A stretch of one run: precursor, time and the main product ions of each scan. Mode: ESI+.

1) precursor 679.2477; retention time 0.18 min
mz	norm. int.
622.034	31
366.139	239
365.137	1000
338.106	118
337.104	423

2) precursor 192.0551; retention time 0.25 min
mz	norm. int.
185.030	384
174.033	212
173.029	965
167.019	228
161.029	659
155.018	645
149.030	579
145.033	235
143.018	525
137.029	286
131.018	1000
119.019	798
113.007	354
101.009	602

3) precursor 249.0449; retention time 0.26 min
mz	norm. int.
185.026	163
174.030	177
173.028	599
161.029	595
155.020	340
149.027	271
147.013	1000
143.018	442
137.027	253
131.018	615
129.004	551
119.019	714
113.008	234
101.008	378

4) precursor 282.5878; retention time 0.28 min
mz	norm. int.
221.050	238
203.039	363
192.054	264
191.041	172
185.030	509
183.049	335
175.027	168
173.030	1000
161.029	484
155.018	471
153.039	242
147.039	220
143.018	432
127.038	232

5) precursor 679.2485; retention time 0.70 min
mz	norm. int.
367.141	61
366.139	247
365.135	1000
338.105	144
337.104	563

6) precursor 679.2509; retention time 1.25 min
mz	norm. int.
622.031	43
367.138	31
366.141	280
365.135	1000
365.065	39
338.106	117
337.103	538

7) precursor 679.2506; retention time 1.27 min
mz	norm. int.
622.027	34
366.139	236
365.135	1000
339.113	32
338.105	108
337.104	590

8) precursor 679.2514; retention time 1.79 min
mz	norm. int.
622.028	37
367.143	39
366.140	212
365.136	1000
365.071	32
338.110	90
337.104	552

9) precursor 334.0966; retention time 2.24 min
mz	norm. int.
150.063	71
149.059	1000
105.033	322

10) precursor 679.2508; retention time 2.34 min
mz	norm. int.
366.139	312
365.135	1000
338.107	118
337.104	534

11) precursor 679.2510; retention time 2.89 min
mz	norm. int.
467.188	32
366.138	245
365.135	1000
338.106	98
337.105	520

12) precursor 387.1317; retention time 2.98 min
mz	norm. int.
387.131	39
250.067	50
249.064	774
232.057	75
231.053	1000
213.042	333
195.028	57
140.068	36

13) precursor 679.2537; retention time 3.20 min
mz	norm. int.
367.144	50
366.139	252
365.136	1000
338.107	113
337.104	645

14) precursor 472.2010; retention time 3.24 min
mz	norm. int.
472.200	1000
456.197	33
455.191	151
454.190	392
408.230	35
390.228	54
275.079	25
267.156	23
247.083	24
240.162	19
233.075	21
181.049	26
171.090	63
158.083	27

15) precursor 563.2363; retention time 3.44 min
mz	norm. int.
563.237	52
337.103	146
321.134	48
321.112	51
320.109	134
319.105	1000
302.101	61
301.096	297
267.154	166
263.078	207
248.098	34
247.092	189
245.070	99
227.058	42

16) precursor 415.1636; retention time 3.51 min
mz	norm. int.
415.163	71
281.088	52
264.082	73
263.079	1000
246.072	105
245.069	874
227.057	291
217.085	66
209.047	51
205.085	85
190.061	47
189.043	42
173.058	88
167.068	57

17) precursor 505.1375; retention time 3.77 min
mz	norm. int.
317.067	120
314.063	106
313.058	704
299.055	106
296.050	133
295.048	657
286.069	131
285.064	1000
267.052	472
249.042	113
215.022	347
197.013	259
181.050	164
179.001	105

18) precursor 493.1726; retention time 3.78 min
mz	norm. int.
388.107	46
319.105	279
303.030	116
302.098	137
301.095	1000
285.063	336
283.084	212
267.054	170
215.022	151
197.010	78
185.079	47
181.048	145
179.000	57
151.038	107

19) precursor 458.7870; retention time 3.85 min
mz	norm. int.
457.225	45
301.096	52
267.056	57
251.164	48
249.143	148
247.086	42
234.083	51
233.077	1000
197.008	73
177.111	95
144.076	48
133.086	181
102.068	47
89.061	101

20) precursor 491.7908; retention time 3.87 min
mz	norm. int.
469.250	159
301.095	503
285.063	251
283.152	210
281.172	231
277.088	165
267.055	201
233.076	284
215.020	162
179.001	242
177.110	552
144.076	298
133.086	1000
89.061	532

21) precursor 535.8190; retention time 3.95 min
mz	norm. int.
533.294	284
337.101	268
287.150	119
285.064	153
267.054	149
221.138	119
188.105	121
177.112	609
166.089	318
155.099	114
144.076	675
133.085	1000
124.082	158
89.059	504

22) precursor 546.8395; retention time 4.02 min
mz	norm. int.
339.110	37
338.108	215
337.104	1000
233.077	174
133.086	53

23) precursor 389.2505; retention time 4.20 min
mz	norm. int.
389.251	1000
373.195	19
333.176	20
282.127	19
247.082	38
245.074	16
235.092	43
227.127	19
217.081	111
191.099	16
155.108	23
125.095	19

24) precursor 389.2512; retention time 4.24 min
mz	norm. int.
389.249	1000
387.232	119
387.177	33
247.085	50
217.079	39
189.111	47
181.049	41
149.061	42
145.100	41
105.033	40

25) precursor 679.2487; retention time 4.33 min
mz	norm. int.
367.142	48
366.136	190
365.191	50
365.136	1000
351.215	39
338.111	93
337.104	543
335.182	69

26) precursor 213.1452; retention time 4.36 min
mz	norm. int.
150.061	72
149.059	487
106.038	39
105.034	1000
95.049	128

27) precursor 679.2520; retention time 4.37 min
mz	norm. int.
465.175	40
367.135	47
366.138	286
365.193	45
365.135	1000
363.185	32
351.220	42
338.107	156
337.103	670
336.185	31
335.188	35

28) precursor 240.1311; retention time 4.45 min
mz	norm. int.
163.073	222
106.037	103
105.034	1000
95.050	58

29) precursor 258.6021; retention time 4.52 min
mz	norm. int.
233.033	37
229.038	34
216.024	60
215.022	586
211.027	43
198.015	47
197.012	464
179.000	265
164.078	83
163.074	384
160.990	103
106.037	89
105.033	1000
95.049	43

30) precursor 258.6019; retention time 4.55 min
mz	norm. int.
229.038	37
216.025	44
215.021	524
211.028	32
198.014	37
197.012	311
193.015	42
179.001	216
164.077	59
163.075	387
160.991	69
106.037	90
105.033	1000
95.050	70

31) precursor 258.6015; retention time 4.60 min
mz	norm. int.
233.032	61
216.026	85
215.022	986
198.014	62
197.011	770
180.004	44
179.001	432
164.079	53
163.074	349
160.991	163
133.018	41
106.037	80
105.034	1000
95.050	52

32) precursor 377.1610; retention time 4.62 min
mz	norm. int.
313.095	270
295.084	507
277.074	106
258.100	1000
215.022	664
209.066	115
206.086	115
197.082	214
197.011	387
191.058	109
179.000	213
160.990	91
145.069	79
105.034	210

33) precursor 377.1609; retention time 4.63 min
mz	norm. int.
313.096	258
295.083	493
277.075	91
258.100	1000
255.053	72
215.021	598
209.068	63
206.087	119
197.082	261
197.012	413
191.059	111
179.001	189
145.070	75
105.033	216

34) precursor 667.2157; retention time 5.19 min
mz	norm. int.
622.030	57
609.258	35
354.104	227
353.203	50
353.099	1000
351.211	70
338.105	114
337.105	614

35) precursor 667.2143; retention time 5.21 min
mz	norm. int.
622.022	30
355.105	34
354.103	167
353.099	1000
338.109	165
337.104	883
335.214	46
335.189	51

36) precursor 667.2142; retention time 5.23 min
mz	norm. int.
609.254	121
549.232	32
354.103	171
353.100	1000
338.106	162
337.104	843
335.220	65
335.180	46
227.142	31

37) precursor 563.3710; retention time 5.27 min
mz	norm. int.
563.375	1000
561.339	72
561.279	20
503.304	12
415.229	15
385.311	14
353.101	59
351.188	17
337.105	31
275.080	11
261.103	19
233.076	23
227.128	22
213.111	12

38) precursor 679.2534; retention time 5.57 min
mz	norm. int.
677.384	35
385.192	88
371.211	47
369.182	38
366.138	243
365.136	1000
351.214	34
338.109	156
337.104	760

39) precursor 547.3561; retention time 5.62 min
mz	norm. int.
545.345	193
387.240	77
369.231	44
339.103	40
338.108	199
337.105	1000
335.214	63
307.093	63
261.106	46
245.138	50
233.078	136
227.129	47
189.111	85
125.097	41

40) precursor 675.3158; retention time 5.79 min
mz	norm. int.
673.377	52
439.197	39
438.197	231
437.193	1000
367.207	45
366.141	76
365.194	36
365.136	752
361.158	57
359.220	41
338.104	61
337.102	346
227.125	44
89.063	38

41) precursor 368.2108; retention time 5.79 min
mz	norm. int.
269.269	96
268.264	1000
199.000	57
180.988	237
162.980	80
152.996	194

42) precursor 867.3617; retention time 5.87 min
mz	norm. int.
867.363	1000
809.351	46
808.344	120
807.340	220
748.330	32
747.320	71
687.283	41
567.258	29
453.187	34
437.197	26
425.231	27
366.213	29
365.205	49
305.192	63

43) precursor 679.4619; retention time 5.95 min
mz	norm. int.
679.459	726
677.445	34
385.191	33
367.210	148
367.148	64
366.140	272
365.225	50
365.198	51
365.135	1000
363.120	59
338.108	136
337.104	718

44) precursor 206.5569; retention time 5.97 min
mz	norm. int.
197.011	1000
184.006	97
179.002	462
160.990	324
150.984	85
105.034	781
95.050	194
77.039	64

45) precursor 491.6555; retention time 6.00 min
mz	norm. int.
476.110	79
475.107	292
389.090	89
371.081	123
335.099	122
334.096	1000
285.064	79
267.053	55
215.022	99
197.012	61
179.001	41
150.063	55
149.059	542
105.034	304

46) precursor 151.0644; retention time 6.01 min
mz	norm. int.
149.059	186
106.038	153
105.036	1000
95.050	291
77.040	201

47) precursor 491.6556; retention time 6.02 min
mz	norm. int.
476.110	84
475.107	312
389.090	87
371.080	130
335.099	124
334.096	1000
285.064	81
267.054	62
215.022	100
197.012	67
179.002	42
150.063	56
149.059	556
105.034	323

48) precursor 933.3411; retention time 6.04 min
mz	norm. int.
638.237	34
637.236	100
621.227	113
620.228	345
619.225	1000
469.047	86

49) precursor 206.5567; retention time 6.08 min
mz	norm. int.
197.013	1000
179.001	341
168.996	113
160.989	225
150.983	156
117.000	58
106.037	135
105.035	726
95.050	121
77.037	70
56.970	67

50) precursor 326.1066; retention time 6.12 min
mz	norm. int.
303.073	62
268.265	54
225.059	74
201.041	60
199.046	193
181.034	68
150.064	147
149.059	1000
105.034	649

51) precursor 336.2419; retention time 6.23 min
mz	norm. int.
285.064	162
261.096	187
247.083	210
231.087	177
229.075	165
215.022	666
197.011	594
191.057	107
179.000	127
149.058	682
106.036	175
105.034	1000

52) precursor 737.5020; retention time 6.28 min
mz	norm. int.
737.503	1000
735.466	78
735.417	54
735.345	42
734.326	47
674.290	47
433.215	25
423.237	59
423.195	26
421.250	27
338.108	25
337.236	35
337.097	38

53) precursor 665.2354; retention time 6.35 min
mz	norm. int.
371.210	36
352.123	230
351.120	1000
338.107	149
337.105	737

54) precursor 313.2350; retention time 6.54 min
mz	norm. int.
313.234	124
150.063	70
149.060	1000
105.034	326

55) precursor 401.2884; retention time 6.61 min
mz	norm. int.
401.288	1000
399.304	91
296.292	111
215.017	46
200.028	35
197.011	38
163.075	100
149.060	60
105.034	64

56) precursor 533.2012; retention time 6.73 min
mz	norm. int.
521.148	330
504.142	280
503.138	911
400.116	133
399.112	643
381.101	187
363.131	128
362.128	948
301.109	368
215.022	157
197.012	109
164.078	112
163.075	1000
105.034	852

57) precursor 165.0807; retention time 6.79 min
mz	norm. int.
106.039	135
105.035	1000
95.050	262
77.040	174

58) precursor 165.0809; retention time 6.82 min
mz	norm. int.
106.038	119
105.035	1000
95.050	285
77.039	166

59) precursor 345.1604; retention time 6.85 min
mz	norm. int.
164.078	118
163.075	981
106.037	88
105.034	1000

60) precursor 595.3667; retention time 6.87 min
mz	norm. int.
593.684	823
593.350	1000
495.264	119
451.235	189
407.208	161
291.237	164
247.208	222
221.141	99
177.114	206
166.092	109
144.078	127
133.087	340
121.066	147
89.061	211

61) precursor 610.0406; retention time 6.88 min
mz	norm. int.
608.361	1000
608.024	874
607.436	135
606.435	134
451.237	164
407.213	209
291.233	149
247.207	234
177.115	200
166.092	155
144.077	200
133.087	425
121.067	173
89.062	230

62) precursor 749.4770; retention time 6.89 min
mz	norm. int.
749.468	1000
747.467	41
746.962	72
746.458	70
495.267	23
291.240	62
247.212	71
177.116	57
166.095	25
144.080	30
133.089	137
124.084	27
121.068	30
89.063	60

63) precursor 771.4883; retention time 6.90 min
mz	norm. int.
771.481	1000
769.477	47
768.979	75
768.473	73
451.241	28
407.214	21
291.238	56
247.212	65
177.116	54
166.094	34
144.080	39
133.089	120
121.068	23
89.063	39

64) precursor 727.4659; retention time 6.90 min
mz	norm. int.
725.451	329
724.949	572
724.445	736
451.243	185
291.239	432
247.210	664
177.117	530
166.095	214
146.098	185
144.080	220
133.089	1000
124.084	211
121.067	234
89.063	323

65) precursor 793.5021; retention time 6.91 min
mz	norm. int.
793.495	1000
791.501	43
790.993	90
790.485	70
451.242	29
407.217	26
291.239	53
247.211	69
188.106	20
177.116	60
166.094	39
144.080	39
133.089	104
89.063	33

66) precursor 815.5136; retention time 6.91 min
mz	norm. int.
815.509	1000
813.520	44
813.008	90
812.501	74
451.243	28
291.240	63
247.211	61
221.142	20
210.123	21
177.116	58
166.095	29
144.081	47
133.089	105
89.062	38

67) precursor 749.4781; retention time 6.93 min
mz	norm. int.
749.472	1000
747.470	31
746.967	63
746.463	73
451.246	23
407.218	23
291.240	46
247.213	60
177.117	47
166.095	30
144.081	32
133.090	86
121.069	21
89.063	36

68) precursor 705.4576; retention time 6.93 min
mz	norm. int.
703.442	44
702.940	87
702.435	112
366.151	187
365.148	1000
291.242	55
247.213	71
177.117	64
166.096	31
144.081	32
133.090	122
121.068	36
89.063	49

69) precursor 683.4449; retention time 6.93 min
mz	norm. int.
681.426	405
680.924	734
680.422	914
366.151	271
291.241	427
247.213	667
177.118	465
166.095	232
144.081	230
133.090	1000
124.084	291
121.069	315
102.071	234
89.063	450

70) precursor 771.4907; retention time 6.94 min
mz	norm. int.
771.486	1000
769.495	37
768.983	55
768.476	66
451.246	24
407.216	22
291.240	51
247.214	49
177.117	53
166.096	32
144.081	40
133.090	90
121.069	21
89.063	33

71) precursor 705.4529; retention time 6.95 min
mz	norm. int.
705.447	1000
703.445	30
702.942	54
702.439	80
451.246	22
365.149	89
291.242	34
247.215	53
177.119	40
166.096	21
144.082	27
133.090	83
121.069	21
89.063	34

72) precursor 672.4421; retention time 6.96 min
mz	norm. int.
669.907	260
669.410	345
495.276	288
451.246	486
407.219	378
291.242	483
247.215	562
177.117	527
166.094	212
147.085	245
144.081	354
133.090	1000
121.069	202
89.063	448

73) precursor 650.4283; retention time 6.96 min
mz	norm. int.
647.392	391
495.275	406
451.246	479
407.219	577
337.116	943
291.242	603
247.214	819
184.080	233
177.118	435
166.096	283
144.082	416
133.090	1000
121.070	264
89.063	413

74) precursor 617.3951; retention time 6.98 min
mz	norm. int.
617.391	1000
615.384	33
614.882	69
614.382	110
558.036	23
540.025	64
478.006	26
451.246	18
291.242	21
247.214	45
177.118	27
133.090	63
121.068	31
89.064	31

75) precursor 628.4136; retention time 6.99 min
mz	norm. int.
625.383	436
625.057	254
495.276	363
451.246	502
407.218	465
337.115	206
291.241	421
247.214	797
177.118	391
166.096	205
144.081	353
133.089	1000
121.069	335
89.064	515

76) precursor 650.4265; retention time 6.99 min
mz	norm. int.
647.393	232
495.272	200
451.245	235
407.216	274
369.184	288
338.119	196
337.115	1000
291.241	245
247.214	342
177.118	263
144.081	170
133.090	541
121.069	184
89.063	239

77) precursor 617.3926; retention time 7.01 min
mz	norm. int.
617.389	1000
615.385	32
614.881	73
614.380	100
558.032	34
540.022	104
478.003	41
320.238	37
319.234	206
247.214	37
177.118	29
133.090	48
121.068	27
89.063	24

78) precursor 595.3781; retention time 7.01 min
mz	norm. int.
595.374	1000
593.368	42
592.866	68
592.366	91
451.241	17
407.218	17
291.240	18
247.212	33
177.117	27
165.095	16
144.082	19
133.089	60
121.068	23
89.063	21

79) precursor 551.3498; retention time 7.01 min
mz	norm. int.
551.347	1000
549.668	32
549.339	62
548.839	83
548.338	123
451.248	21
407.216	21
291.238	17
247.213	32
177.118	25
147.084	17
133.090	62
121.068	35
89.063	30

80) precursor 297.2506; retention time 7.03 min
mz	norm. int.
251.245	113
184.145	121
183.143	555
169.164	155
169.127	1000
155.147	288
135.121	153
123.120	117
121.104	112
109.104	222
107.089	120
95.090	477
93.072	124
81.074	231

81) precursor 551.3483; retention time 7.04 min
mz	norm. int.
551.347	1000
549.668	22
549.339	74
548.839	83
548.336	105
451.243	23
407.211	16
291.241	24
247.215	31
177.117	23
147.085	16
133.089	73
121.069	41
89.062	31

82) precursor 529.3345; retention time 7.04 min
mz	norm. int.
529.333	1000
527.331	51
526.826	104
526.325	152
451.246	33
291.239	22
247.212	64
233.083	39
177.118	37
147.084	23
144.085	22
133.090	52
121.068	57
89.063	30

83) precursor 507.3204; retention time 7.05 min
mz	norm. int.
507.320	1000
505.309	124
504.812	129
504.314	133
451.240	30
407.215	24
277.099	23
247.210	26
240.120	23
177.119	23
133.090	71
121.068	64
102.071	30
89.063	41

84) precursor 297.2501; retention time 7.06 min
mz	norm. int.
251.244	170
184.145	120
183.142	1000
169.163	293
169.126	126
153.132	102
141.130	41
135.120	83
121.105	89
109.105	154
107.088	59
95.089	233
93.073	48
81.073	126

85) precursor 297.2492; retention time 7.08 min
mz	norm. int.
251.242	241
183.141	1000
169.163	309
169.126	198
153.131	993
135.120	439
121.104	215
109.104	327
107.088	244
97.068	160
95.088	414
93.073	318
83.088	161
81.073	265

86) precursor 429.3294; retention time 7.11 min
mz	norm. int.
429.329	1000
427.304	7
427.271	6
371.177	7
369.185	16
353.214	5
326.337	6
325.335	41
324.335	139
321.131	7
251.084	12
233.073	7
159.120	7

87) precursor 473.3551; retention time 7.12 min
mz	norm. int.
473.356	1000
471.343	15
471.309	20
451.244	8
427.330	36
407.215	8
405.167	8
381.324	22
371.215	10
340.291	7
251.085	9
133.088	15
102.069	10
89.062	11

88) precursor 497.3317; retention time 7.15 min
mz	norm. int.
497.331	1000
495.317	57
494.822	93
494.320	109
407.209	14
247.209	16
241.221	49
240.115	13
221.140	13
207.053	16
177.116	17
133.090	56
121.066	14
89.062	24

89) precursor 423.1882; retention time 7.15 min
mz	norm. int.
423.189	1000
421.288	140
420.289	452
372.221	81
371.217	165
354.218	32
353.206	118
335.195	46
324.332	49
303.157	29
302.153	58
301.148	381
133.089	27
107.089	24

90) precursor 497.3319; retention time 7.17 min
mz	norm. int.
497.332	1000
495.304	48
494.825	107
494.324	126
472.307	15
333.197	11
277.102	15
251.086	18
247.215	11
241.223	12
233.076	11
177.115	18
133.090	45
89.061	25

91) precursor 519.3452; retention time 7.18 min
mz	norm. int.
519.345	1000
517.383	613
516.837	94
516.334	141
133.089	65
89.063	26

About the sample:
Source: Homo sapiens
Instrument: maXis
Preparation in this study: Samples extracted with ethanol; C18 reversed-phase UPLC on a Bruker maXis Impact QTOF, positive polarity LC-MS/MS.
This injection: material: skin swab; clinical group: healthy late preterm infant; method: C18 RP-UPLC maXis Impact positive mode
Keywords: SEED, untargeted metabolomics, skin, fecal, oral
